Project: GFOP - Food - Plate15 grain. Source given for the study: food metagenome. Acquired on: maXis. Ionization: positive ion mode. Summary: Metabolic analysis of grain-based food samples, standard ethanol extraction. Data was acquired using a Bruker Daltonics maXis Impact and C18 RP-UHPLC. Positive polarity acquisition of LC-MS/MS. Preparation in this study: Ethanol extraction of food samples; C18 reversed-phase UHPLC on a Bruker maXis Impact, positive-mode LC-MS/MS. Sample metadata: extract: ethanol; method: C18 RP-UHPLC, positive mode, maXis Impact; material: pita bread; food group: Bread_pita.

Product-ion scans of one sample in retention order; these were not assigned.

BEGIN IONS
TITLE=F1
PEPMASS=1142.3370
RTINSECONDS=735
245.2271 8
263.2385 15
307.2628 56
308.2670 17
570.3694 5
833.4647 11
834.4757 5
835.4777 5
1140.7307 7
1142.3413 100
END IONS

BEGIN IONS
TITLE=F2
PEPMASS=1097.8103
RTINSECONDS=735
109.1008 10
133.0833 12
245.2242 16
263.2387 25
307.2643 100
308.2672 16
745.4247 13
1067.1826 11
1094.1208 12
1097.8153 61
END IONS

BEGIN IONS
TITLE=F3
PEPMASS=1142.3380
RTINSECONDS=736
245.2300 12
263.2346 17
307.2638 54
308.2667 11
570.3651 8
570.8704 7
833.4737 16
834.4737 7
1139.7616 7
1142.3414 100
END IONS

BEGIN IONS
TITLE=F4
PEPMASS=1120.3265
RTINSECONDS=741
133.0879 4
245.2275 9
263.2359 12
307.2634 41
308.2636 6
548.3528 7
789.4440 11
1095.6981 4
1096.7205 4
1120.3257 100
END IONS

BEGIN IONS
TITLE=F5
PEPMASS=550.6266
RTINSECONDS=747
115.9653 5
550.6290 100
END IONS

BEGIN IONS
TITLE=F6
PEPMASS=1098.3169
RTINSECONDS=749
175.1491 7
245.2258 12
263.2353 31
307.2641 87
308.2679 21
745.4334 15
746.4222 8
1067.1818 10
1094.1045 7
1098.3131 100
END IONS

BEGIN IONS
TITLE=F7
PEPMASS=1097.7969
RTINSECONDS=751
245.2263 21
263.2362 39
281.2491 11
307.2647 100
308.2654 22
526.3402 11
745.4259 21
1051.6742 13
1093.7725 18
1094.4645 10
END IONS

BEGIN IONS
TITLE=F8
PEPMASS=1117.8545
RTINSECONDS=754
245.2278 31
263.2364 33
307.2644 100
308.2677 24
548.3543 16
789.4514 27
790.4522 19
1095.7145 24
1096.7174 17
1114.1276 18
END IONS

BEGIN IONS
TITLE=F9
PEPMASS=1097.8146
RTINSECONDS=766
179.1414 10
245.2286 15
263.2374 28
307.2642 100
308.2715 27
745.4088 16
1051.6829 9
1094.1128 16
1094.4329 15
1097.8159 93
END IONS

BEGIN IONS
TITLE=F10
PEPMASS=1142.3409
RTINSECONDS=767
133.0851 6
245.2290 7
263.2345 15
307.2630 52
308.2663 11
570.3690 7
833.4722 17
834.4822 7
1139.7263 9
1142.3433 100
END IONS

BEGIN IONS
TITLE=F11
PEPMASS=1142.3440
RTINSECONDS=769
245.2252 8
263.2364 12
307.2637 42
308.2659 8
570.3668 5
833.4776 13
834.4568 5
1139.7357 5
1140.7174 6
1142.3411 100
END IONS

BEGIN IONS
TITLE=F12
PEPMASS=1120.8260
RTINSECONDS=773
245.2267 10
263.2379 25
307.2645 59
308.2667 10
548.3464 6
789.4472 19
790.4509 8
833.4759 8
1095.7086 7
1120.8297 100
END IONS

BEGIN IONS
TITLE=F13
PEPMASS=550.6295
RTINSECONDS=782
298.3466 4
550.6279 100
END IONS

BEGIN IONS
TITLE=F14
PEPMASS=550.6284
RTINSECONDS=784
550.6280 100
END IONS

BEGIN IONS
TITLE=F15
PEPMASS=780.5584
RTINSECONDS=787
146.9815 48
184.0735 100
575.5065 23
576.5076 7
597.4848 39
598.4896 13
599.4969 8
721.4769 39
722.4816 14
780.5522 75
END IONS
